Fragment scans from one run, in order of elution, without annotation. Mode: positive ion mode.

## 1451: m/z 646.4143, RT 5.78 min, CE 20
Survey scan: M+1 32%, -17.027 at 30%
399.325 100
184.072 85
415.323 82
89.060 71
646.415 64
133.084 61
417.338 54
381.316 47

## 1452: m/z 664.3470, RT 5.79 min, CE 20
89.061 100
133.085 57
147.102 38

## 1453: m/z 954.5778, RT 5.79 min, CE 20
496.340 100
497.346 31
520.342 22
522.352 10
494.325 9
498.348 7

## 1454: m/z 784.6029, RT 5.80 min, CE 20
782.570 100
184.071 92
89.060 13
133.084 11
103.076 6
147.098 6

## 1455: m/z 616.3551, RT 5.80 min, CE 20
616.360 100

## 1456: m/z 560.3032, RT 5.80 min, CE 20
371.229 100
133.085 48
560.312 43
542.332 42
331.230 42
184.071 34

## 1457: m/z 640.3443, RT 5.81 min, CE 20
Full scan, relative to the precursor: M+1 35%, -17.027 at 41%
361.274 100
623.341 98
89.060 94
432.313 77
415.322 69
640.350 65
337.274 63

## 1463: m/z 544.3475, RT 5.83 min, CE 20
544.341 100
184.072 65
104.108 63
526.331 4
185.075 4
542.324 4
105.111 3
86.097 3
124.999 1
527.332 1
258.112 1
528.338 1

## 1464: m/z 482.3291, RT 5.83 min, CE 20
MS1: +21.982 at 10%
482.325 100
104.108 91
184.071 53
480.346 29
480.310 22
339.291 18
412.286 15
341.306 15
466.320 15
430.298 8
86.097 7
413.289 6
464.315 6
467.321 6
448.307 6
340.294 5
337.254 4
185.075 4
105.110 4
431.307 4
462.299 3

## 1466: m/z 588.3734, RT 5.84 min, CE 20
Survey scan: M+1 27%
357.281 100
588.380 29
586.361 27
358.286 23
375.290 13
586.274 11
339.269 9

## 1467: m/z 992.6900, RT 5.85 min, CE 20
496.341 100
989.653 28
497.343 23
990.657 23
520.342 17
524.374 11
104.108 7
184.070 7
599.441 5
544.337 5
525.381 4
494.321 4

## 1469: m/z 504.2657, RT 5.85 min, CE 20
502.294 100
361.276 67
103.040 54
504.267 37
104.108 32
184.071 24
484.287 15
362.281 15
330.282 11
363.295 11

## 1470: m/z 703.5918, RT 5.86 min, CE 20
184.072 100
701.561 14
89.060 9
185.074 7
133.085 4
103.076 3
147.099 3

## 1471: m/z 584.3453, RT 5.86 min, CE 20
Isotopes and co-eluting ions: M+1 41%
357.278 100
358.284 32
373.276 32
355.264 31

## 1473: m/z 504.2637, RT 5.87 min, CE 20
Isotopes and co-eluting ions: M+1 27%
502.293 100
504.267 63
361.276 62
103.040 56
104.108 36
184.071 27
484.279 18
487.242 17
362.279 15

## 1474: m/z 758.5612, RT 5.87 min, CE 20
758.571 100
184.072 72
89.060 8
133.085 8
756.559 6
185.074 5
103.076 4

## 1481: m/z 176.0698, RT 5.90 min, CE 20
72.081 100
87.027 96

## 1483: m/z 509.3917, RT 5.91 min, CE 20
104.108 100
184.071 90
494.325 6
185.076 5
86.097 4
124.999 3
492.344 3

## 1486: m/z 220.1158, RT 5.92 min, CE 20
90.055 100

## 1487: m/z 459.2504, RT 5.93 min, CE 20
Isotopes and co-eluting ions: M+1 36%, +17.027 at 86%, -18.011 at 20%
301.122 100

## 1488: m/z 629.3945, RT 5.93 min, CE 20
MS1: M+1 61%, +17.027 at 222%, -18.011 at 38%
414.301 100
416.317 98
432.309 89
399.330 87
415.307 69
629.396 68
417.331 64
403.322 63

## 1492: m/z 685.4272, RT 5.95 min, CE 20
685.428 100
89.060 80
133.085 70

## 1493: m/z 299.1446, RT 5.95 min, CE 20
299.139 100

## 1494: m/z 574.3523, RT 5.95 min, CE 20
572.371 100
184.072 40
104.108 35

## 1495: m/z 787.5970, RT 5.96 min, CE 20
184.072 100
787.600 54
784.583 36
785.586 34
89.060 18
133.085 17

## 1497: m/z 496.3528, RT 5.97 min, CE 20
184.072 100
104.108 63
185.075 5
478.330 5
105.111 3
86.097 3
494.325 3
258.110 2
313.274 2
479.335 1
124.999 1

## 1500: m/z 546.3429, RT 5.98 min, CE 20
544.341 100
184.072 65
104.108 59
526.331 5
185.076 3
86.097 3
105.111 3
103.039 2
527.335 1
258.112 1
124.999 1

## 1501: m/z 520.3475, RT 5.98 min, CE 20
184.072 100
104.107 69
520.341 69
185.075 5
502.332 4
86.096 3
105.111 3
258.110 2
518.326 2
504.344 2
503.334 1

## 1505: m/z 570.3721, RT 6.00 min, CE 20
568.342 100
104.108 72
184.072 60
357.283 7
550.328 5

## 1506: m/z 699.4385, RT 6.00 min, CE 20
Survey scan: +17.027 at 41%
184.071 100
89.060 11
697.425 9
133.085 8

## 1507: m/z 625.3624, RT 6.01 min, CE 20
414.301 100
432.311 57
450.318 42
416.316 37
415.304 28

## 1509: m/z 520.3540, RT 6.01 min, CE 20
184.071 100
104.107 68
185.075 5
502.331 3
86.097 3
105.111 3
504.344 2
258.110 2
518.325 1
124.998 1

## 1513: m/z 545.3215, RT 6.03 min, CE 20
184.072 100
104.108 87
526.332 7
185.075 6
105.111 5
86.097 5
527.335 2
543.329 2
258.109 2
103.039 2
124.999 2
528.345 2
186.075 1
542.330 1

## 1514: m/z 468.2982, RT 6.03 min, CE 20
184.072 100
104.108 84
450.301 10
105.110 8
466.334 7
185.076 6
86.098 6
414.302 6

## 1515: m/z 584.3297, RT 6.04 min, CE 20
373.275 100
357.278 82
355.265 74
358.286 22

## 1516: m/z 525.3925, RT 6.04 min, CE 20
184.072 100
104.108 89
523.360 41
522.355 15
185.075 10
105.111 7
506.362 6
86.097 4
186.076 2
505.350 2
124.999 2
258.111 2
507.366 2
341.307 2
504.346 1

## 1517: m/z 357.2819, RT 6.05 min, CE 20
357.277 100

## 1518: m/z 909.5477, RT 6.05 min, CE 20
496.342 100
497.344 28
498.348 9
794.469 9

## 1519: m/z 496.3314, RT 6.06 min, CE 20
184.072 100
104.107 64
185.075 5
478.331 5
105.111 3
86.097 3
494.325 2
258.110 2
313.275 2
124.999 1
479.333 1

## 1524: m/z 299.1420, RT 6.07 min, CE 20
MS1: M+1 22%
299.140 100
255.113 42

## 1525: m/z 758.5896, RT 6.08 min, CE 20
184.071 100
185.075 7
756.553 6

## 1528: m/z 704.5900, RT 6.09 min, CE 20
184.071 100
704.582 22
185.076 7
685.428 6
702.569 6
496.340 3
686.423 3

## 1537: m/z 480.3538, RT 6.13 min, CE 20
104.108 100
184.071 65
337.274 20
478.294 14
339.291 12
464.313 10
341.307 10
86.098 5

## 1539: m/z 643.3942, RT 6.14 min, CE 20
432.312 100
450.323 82
626.358 35
415.323 26
433.318 22
627.355 21
451.325 19

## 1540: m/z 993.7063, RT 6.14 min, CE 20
991.672 100
496.340 19
497.342 6
990.656 4
104.107 2
599.444 2
520.339 2
498.345 1

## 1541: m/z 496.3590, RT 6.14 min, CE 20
184.071 100
104.107 64
478.330 5
185.075 5
105.111 3
86.097 3
494.324 3
313.275 2
258.110 2
479.334 1
124.999 1

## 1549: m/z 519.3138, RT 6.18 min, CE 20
184.071 100
104.107 76
185.075 4
502.331 4
86.097 3
105.111 3
504.346 3
258.111 2
124.998 2
503.334 1
337.276 1

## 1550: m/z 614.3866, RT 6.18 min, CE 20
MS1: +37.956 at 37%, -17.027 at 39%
385.312 100
403.323 84

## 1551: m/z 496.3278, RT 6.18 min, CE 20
184.072 100
104.108 65
478.331 5
185.075 5
86.097 3
105.111 3
494.326 2
258.110 2
313.274 2
479.334 1
124.999 1

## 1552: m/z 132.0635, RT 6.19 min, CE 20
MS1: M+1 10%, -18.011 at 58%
73.065 100
90.056 59
72.045 36

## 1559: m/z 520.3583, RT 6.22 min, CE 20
184.072 100
104.108 77
185.075 5
502.330 4
86.097 3
105.111 3
504.345 2
258.111 2
518.327 2
503.334 1
124.999 1

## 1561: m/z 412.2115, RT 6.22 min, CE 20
412.212 100
299.140 68
104.107 56
184.072 50

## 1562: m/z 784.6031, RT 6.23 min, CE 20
184.071 100
782.568 83

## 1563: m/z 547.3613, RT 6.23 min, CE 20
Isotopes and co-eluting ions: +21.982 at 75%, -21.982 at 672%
545.344 100
184.071 90
104.108 75
544.342 49
547.360 23
105.111 10
185.074 10
86.096 7
527.331 6
258.108 3

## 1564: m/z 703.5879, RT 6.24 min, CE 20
184.072 100
703.578 44
701.565 11
185.076 6
685.430 4

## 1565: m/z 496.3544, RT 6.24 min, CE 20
184.072 100
104.108 65
185.075 5
478.331 5
105.111 3
86.097 3
494.326 3
258.110 2
313.274 2
479.334 1
124.999 1

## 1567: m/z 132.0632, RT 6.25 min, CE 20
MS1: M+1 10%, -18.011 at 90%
73.065 100
90.055 78
72.044 74

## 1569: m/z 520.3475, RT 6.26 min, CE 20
184.072 100
104.108 73
520.341 71
185.075 5
502.330 4
105.111 3
86.097 3
258.110 2
504.346 2
518.325 2
124.998 1
503.334 1

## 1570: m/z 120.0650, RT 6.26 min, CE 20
120.065 100

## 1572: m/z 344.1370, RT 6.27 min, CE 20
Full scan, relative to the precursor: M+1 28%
69.070 100
111.118 92
309.099 21
112.121 17

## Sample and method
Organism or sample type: Homo sapiens
Acquired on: Bruker Impact II QqTOF
Material: serum
Clinical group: compensated NAFLD-related cirrhosis
Method: HILIC; SeQuant ZIC-pHILIC Column; Bruker Impact II QqTOF
Run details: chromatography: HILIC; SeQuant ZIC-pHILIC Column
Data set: Cirrhosis-related metabolomics study
